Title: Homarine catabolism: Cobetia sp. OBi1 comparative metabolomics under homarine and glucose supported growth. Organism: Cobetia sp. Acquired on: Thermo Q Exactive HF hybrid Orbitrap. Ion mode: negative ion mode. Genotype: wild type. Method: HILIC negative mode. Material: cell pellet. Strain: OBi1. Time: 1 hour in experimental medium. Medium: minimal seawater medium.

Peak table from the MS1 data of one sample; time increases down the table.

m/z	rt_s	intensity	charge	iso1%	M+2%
61.009	1212	4.2e4	-	-	-
336.899	1212	3.9e4	-	-	-
258.921	1212	3.6e4	-	-	-
115.039	1214	1.2e5	-	-	-
174.946	1214	3.3e4	-	-	-
300.904	1215	4.7e4	-	-	-
182.955	1215	3.8e4	-	-	-
262.907	1215	3.8e4	-	-	-
94.004	1222	1.1e5	-	-	-
157.011	1222	7.5e4	-	-	-
93.019	1222	6.9e4	-	-	-
155.035	1222	4.7e4	-	-	-
182.057	1222	4.3e4	-	-	-
172.051	1222	4.1e4	-	-	-
243.100	1222	3.9e4	-	-	-
207.088	1222	3.8e4	-	-	-
79.029	1222	3.8e4	-	-	-
219.088	1222	3.8e4	-	-	-
224.916	1222	3.8e4	-	-	-
217.073	1222	3.7e4	-	-	-
164.065	1222	3.5e4	-	-	-
226.074	1222	3.4e4	-	-	-
158.072	1222	3.4e4	-	-	-
181.958	1222	3.3e4	-	-	-
227.202	1222	3.0e4	-	-	-
192.077	1222	3.0e4	-	-	-
100.998	1222	3.0e4	-	-	-
123.055	1223	2.8e5	1	11	-
113.035	1223	2.0e5	-	-	-
127.050	1223	1.1e5	-	-	-
154.061	1223	8.0e4	-	-	-
125.899	1223	6.3e4	-	-	-
97.003	1223	5.0e4	-	-	-
200.057	1223	4.9e4	-	-	-
61.009	1223	4.8e4	-	-	-
227.094	1223	4.6e4	-	-	-
158.035	1223	4.6e4	-	-	-
139.975	1223	4.0e4	-	-	-
172.976	1223	3.4e4	-	-	-
188.093	1223	3.3e4	-	-	-
229.084	1223	3.1e4	-	-	-
124.014	1223	3.1e4	-	-	-
354.879	1223	3.0e4	-	-	-
96.976	1225	2.8e5	-	-	-
87.019	1227	1.7e5	-	-	-
61.115	1227	1.5e5	-	-	-
212.877	1227	6.0e4	-	-	-
212.132	1227	5.8e4	-	-	-
211.277	1227	5.6e4	-	-	-
94.037	1227	4.0e4	-	-	-
154.959	1227	3.6e4	-	-	-
96.044	1227	3.2e4	-	-	-
212.017	1228	6.5e4	-	-	-
61.036	1228	5.4e4	-	-	-
102.988	1228	4.0e4	-	-	-
121.029	1230	1.7e5	-	-	-
174.946	1230	3.2e4	-	-	-
145.014	1231	3.4e4	-	-	-
96.976	1232	2.9e5	-	-	-
147.056	1232	3.1e4	-	-	-
135.035	1233	3.0e4	-	-	-
123.008	1234	4.0e4	-	-	-
93.019	1235	4.4e4	-	-	-
61.002	1237	1.4e5	-	-	-
61.116	1237	1.1e5	-	-	-
119.035	1237	4.4e4	-	-	-
107.037	1238	4.6e4	-	-	-
125.899	1239	7.6e4	-	-	-
129.055	1239	6.5e4	-	-	-
182.931	1239	4.9e4	-	-	-
328.878	1239	3.2e4	-	-	-
61.008	1242	5.2e4	-	-	-
310.878	1242	3.4e4	-	-	-
258.081	1242	3.2e4	-	-	-
212.131	1243	5.1e4	-	-	-
224.916	1243	3.4e4	-	-	-
96.976	1244	2.6e5	-	-	-
185.010	1244	3.0e4	-	-	-
132.029	1245	3.4e4	-	-	-
74.993	1246	2.7e5	-	-	-
94.004	1246	8.9e4	-	-	-
116.959	1246	5.2e4	-	-	-
61.036	1247	4.4e4	-	-	-
78.972	1247	3.0e4	-	-	-
61.998	1248	8.1e4	-	-	-
96.976	1249	2.8e5	-	-	-
76.990	1249	5.0e4	-	-	-
158.934	1251	3.3e4	-	-	-
140.965	1253	1.4e5	-	-	-
334.896	1254	3.3e4	-	-	-
61.017	1255	1.4e5	-	-	-
125.899	1256	6.9e4	-	-	-
61.002	1257	1.6e5	-	-	-
89.013	1257	1.1e5	-	-	-
230.105	1257	4.6e4	-	-	-
226.074	1257	3.2e4	-	-	-
220.084	1257	3.1e4	-	-	-
93.008	1258	2.7e5	-	-	-
113.035	1258	2.3e5	-	-	-
116.024	1258	1.6e5	-	-	-
